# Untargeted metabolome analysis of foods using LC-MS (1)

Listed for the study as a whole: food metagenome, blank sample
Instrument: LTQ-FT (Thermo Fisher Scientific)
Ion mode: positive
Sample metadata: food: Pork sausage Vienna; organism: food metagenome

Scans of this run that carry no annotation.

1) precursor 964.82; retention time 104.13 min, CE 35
616.675 57
626.505 23
634.493 100
763.759 75
783.313 49
904.649 55
907.069 55
920.846 19
926.492 59
946.443 27
947.383 70

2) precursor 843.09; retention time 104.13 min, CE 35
249.972 42
418.273 28
437.384 46
457.038 27
517.816 35
523.313 26
527.239 38
533.732 37
543.163 44
559.279 60
573.584 64
585.292 51
594.136 29
685.463 100
713.623 57
757.451 62
758.769 88
796.210 36
806.503 58
807.662 16
811.212 20
826.034 22

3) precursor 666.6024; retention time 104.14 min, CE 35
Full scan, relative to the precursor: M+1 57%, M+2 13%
218.266 10
238.007 8
422.078 8
432.389 7
437.305 7
464.361 21
490.354 8
492.265 8
508.511 6
512.362 8
529.935 16
534.468 11
583.334 14
599.460 30
603.374 18
617.511 8
622.373 8
623.030 7
625.658 10
635.271 18
648.538 100
649.521 19

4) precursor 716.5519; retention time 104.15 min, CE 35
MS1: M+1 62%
220.896 4
265.221 21
283.029 5
309.170 7
353.313 6
430.520 10
436.472 21
445.458 6
448.321 11
505.351 7
580.479 7
588.566 24
598.922 10
600.103 11
606.453 5
617.694 24
618.435 5
631.603 6
649.836 6
667.051 6
680.750 18
699.371 100

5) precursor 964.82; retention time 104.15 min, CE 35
626.875 20
634.165 18
638.573 19
639.599 13
653.442 30
680.147 18
709.539 26
762.683 15
779.329 15
794.495 23
827.696 19
828.997 19
863.455 17
879.652 43
901.209 34
906.785 49
914.398 61
915.447 11
918.441 18
930.625 13
946.686 100
947.961 38

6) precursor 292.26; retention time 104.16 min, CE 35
86.057 55
100.133 4
111.941 100
122.840 7
147.167 9
154.085 41
168.128 34
189.092 52
208.132 12
248.051 51
250.961 7
256.151 27
258.011 33
274.063 29
274.925 12

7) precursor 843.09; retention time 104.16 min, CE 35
260.872 35
302.170 41
306.016 25
464.287 26
477.521 44
509.022 36
528.577 41
542.448 32
547.777 90
549.309 33
619.789 31
623.268 36
655.305 27
706.334 67
744.290 46
768.961 100
777.125 26
798.728 64
807.707 57
812.884 27
813.601 30
825.290 88

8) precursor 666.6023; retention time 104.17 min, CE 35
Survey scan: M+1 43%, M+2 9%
203.069 7
347.244 9
413.254 10
443.388 10
473.190 9
490.410 8
530.273 20
544.523 8
580.995 8
581.824 8
582.719 9
594.374 12
599.394 56
604.565 8
616.948 15
617.610 25
622.565 13
630.422 13
635.079 11
639.565 8
648.619 100
649.763 9

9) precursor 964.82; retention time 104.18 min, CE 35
461.330 49
696.242 21
720.578 100
810.170 18
879.697 36
946.865 34

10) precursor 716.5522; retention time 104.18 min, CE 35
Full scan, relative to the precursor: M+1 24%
285.141 5
329.328 10
397.014 4
413.148 4
429.189 5
467.529 3
468.399 3
503.483 8
505.086 3
518.908 4
526.348 3
565.242 6
588.555 5
641.474 3
649.394 8
653.748 4
655.288 6
667.446 11
680.399 8
698.137 23
699.414 100
702.615 4

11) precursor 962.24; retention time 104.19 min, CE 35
515.571 50
564.865 84
633.525 35
690.491 45
708.467 80
765.744 100
767.264 63
778.455 36
814.191 39
827.922 64
831.468 46
841.670 39
846.418 51
860.709 43
861.809 33
877.532 36
889.779 41
894.670 60
900.326 62
901.752 70
943.752 36
944.810 54

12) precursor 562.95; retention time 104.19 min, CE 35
299.124 29
406.199 31
449.292 61
460.123 11
461.441 21
470.018 16
475.493 50
477.233 30
479.447 12
490.415 44
491.230 53
499.435 14
503.369 25
504.532 100
505.505 15
513.350 36
517.303 12
525.251 11
527.283 25
531.309 70
544.524 71
545.479 82

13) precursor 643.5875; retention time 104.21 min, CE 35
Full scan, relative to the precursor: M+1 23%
221.206 61
369.314 98
370.767 16
372.205 24
417.889 39
445.651 11
463.125 37
506.306 24
530.304 77
558.247 100
571.653 62
576.872 28
585.422 24
589.260 34
599.371 60
604.699 50
605.616 22
607.805 38
612.407 20
615.799 72
625.210 27
625.866 36

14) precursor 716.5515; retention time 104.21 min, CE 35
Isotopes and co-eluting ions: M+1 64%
220.926 5
274.299 5
285.175 8
329.162 9
407.192 5
430.834 5
444.773 7
502.925 5
567.376 5
570.049 6
587.757 6
588.551 7
593.622 4
610.986 4
641.613 7
662.419 7
667.428 10
671.239 5
685.159 5
697.855 5
698.877 31
699.523 100

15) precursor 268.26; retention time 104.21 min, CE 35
85.983 100
109.095 2
110.997 3
136.046 3
156.097 14
170.134 12
184.013 7
211.193 4
238.001 3
240.935 3
250.269 9

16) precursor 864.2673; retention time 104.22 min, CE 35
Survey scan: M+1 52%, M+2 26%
266.971 46
281.333 49
297.146 37
341.247 71
355.141 49
371.035 33
495.219 27
519.040 32
534.523 68
559.226 74
562.576 37
585.296 33
615.317 34
641.309 41
737.680 100
773.339 39
778.723 38
782.780 35
791.717 55
814.903 41
836.297 44
845.964 95

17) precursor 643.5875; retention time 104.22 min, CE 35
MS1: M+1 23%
327.344 58
437.415 100
463.318 45
559.474 31
594.982 42
612.002 80

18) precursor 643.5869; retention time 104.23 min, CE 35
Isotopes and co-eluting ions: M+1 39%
267.037 12
286.193 10
291.322 15
301.154 15
370.930 15
371.856 12
506.838 14
519.940 10
555.402 27
558.173 17
573.225 12
576.619 45
580.366 26
583.693 16
585.617 9
593.460 9
594.313 23
607.977 52
612.237 45
615.383 24
625.444 100
626.315 12

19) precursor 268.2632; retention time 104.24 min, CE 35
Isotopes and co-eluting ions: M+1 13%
85.935 100
123.025 3
135.989 4
142.078 5
155.989 18
170.205 13
184.234 4
250.159 8
251.265 5

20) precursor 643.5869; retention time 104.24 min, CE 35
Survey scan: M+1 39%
229.162 12
347.830 39
383.412 15
415.666 13
434.357 13
444.896 26
463.240 28
469.433 33
473.574 14
484.289 18
535.093 29
559.241 19
563.894 20
566.399 12
577.436 39
581.396 13
585.582 24
595.198 36
595.813 15
608.572 18
613.250 27
626.525 100

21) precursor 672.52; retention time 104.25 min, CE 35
285.110 4
329.204 11
371.410 2
419.352 3
441.276 3
459.458 16
505.484 5
523.509 2
587.464 3
623.384 5
626.568 4
640.250 7
641.552 7
654.532 21
655.451 100

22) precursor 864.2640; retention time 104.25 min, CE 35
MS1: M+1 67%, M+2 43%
324.772 45
341.295 47
354.756 32
403.115 35
408.125 45
428.871 51
444.854 24
503.129 19
651.726 14
661.465 100
696.257 61
714.331 37
737.968 45
776.506 44
796.583 37
814.868 49
827.624 52

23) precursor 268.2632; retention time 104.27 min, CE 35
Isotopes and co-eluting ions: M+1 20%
84.004 4
86.013 100
112.035 3
136.070 5
156.145 19
168.082 8
250.124 19
251.023 3

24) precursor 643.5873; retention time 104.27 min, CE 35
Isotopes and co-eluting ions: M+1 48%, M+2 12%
267.119 13
339.203 16
345.287 17
363.114 15
371.844 60
399.420 23
426.185 26
458.031 15
463.324 29
483.523 13
485.686 23
512.615 14
524.835 14
530.332 18
534.629 20
555.607 17
568.153 18
576.359 44
597.395 41
612.319 100
625.580 76
626.565 36

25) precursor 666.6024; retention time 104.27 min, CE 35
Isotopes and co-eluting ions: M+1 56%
351.695 10
355.173 9
381.254 31
396.373 12
460.416 8
464.346 10
465.562 8
511.105 13
531.212 9
546.481 13
547.496 8
579.483 13
582.460 52
583.301 15
596.365 26
600.375 9
608.033 10
618.459 20
631.130 19
633.454 16
649.538 100
650.576 18

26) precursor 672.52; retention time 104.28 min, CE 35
285.207 7
297.186 3
308.870 6
329.004 9
373.335 3
397.194 4
413.231 3
441.450 8
459.321 9
465.460 4
504.899 4
511.263 4
542.426 3
567.390 4
587.666 3
604.558 4
623.280 9
636.784 4
640.920 4
653.759 8
654.726 27
655.435 100

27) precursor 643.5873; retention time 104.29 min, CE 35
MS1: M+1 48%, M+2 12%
237.057 21
288.933 19
363.338 20
420.737 17
424.670 20
446.921 17
473.445 21
512.418 22
521.224 30
525.044 37
538.588 22
541.220 15
551.396 15
563.220 25
571.169 29
574.260 23
595.241 75
599.978 34
613.098 100
624.619 24
626.700 84
627.580 38

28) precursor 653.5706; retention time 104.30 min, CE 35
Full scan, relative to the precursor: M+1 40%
219.042 11
249.264 11
271.090 14
297.130 10
325.125 17
381.451 10
383.364 100
401.368 34
407.348 15
533.167 18
537.005 10
561.029 17
563.670 18
567.759 11
580.959 14
593.725 11
604.378 17
607.677 21
608.394 23
622.196 17
635.563 56
636.748 16

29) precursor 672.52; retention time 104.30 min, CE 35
265.063 2
285.210 5
329.124 11
353.079 4
435.330 3
459.408 5
567.315 2
605.402 4
623.426 4
641.350 5
654.728 20
655.374 100

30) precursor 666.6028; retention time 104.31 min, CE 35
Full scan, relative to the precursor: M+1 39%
381.205 100
410.338 19
440.133 20
446.509 26
475.805 11
477.113 22
490.550 23
525.073 16
530.597 26
531.333 20
535.209 22
564.334 38
568.206 13
571.206 23
582.188 68
582.788 37
590.339 10
591.711 30
596.419 57
617.290 11
636.522 14
649.334 42
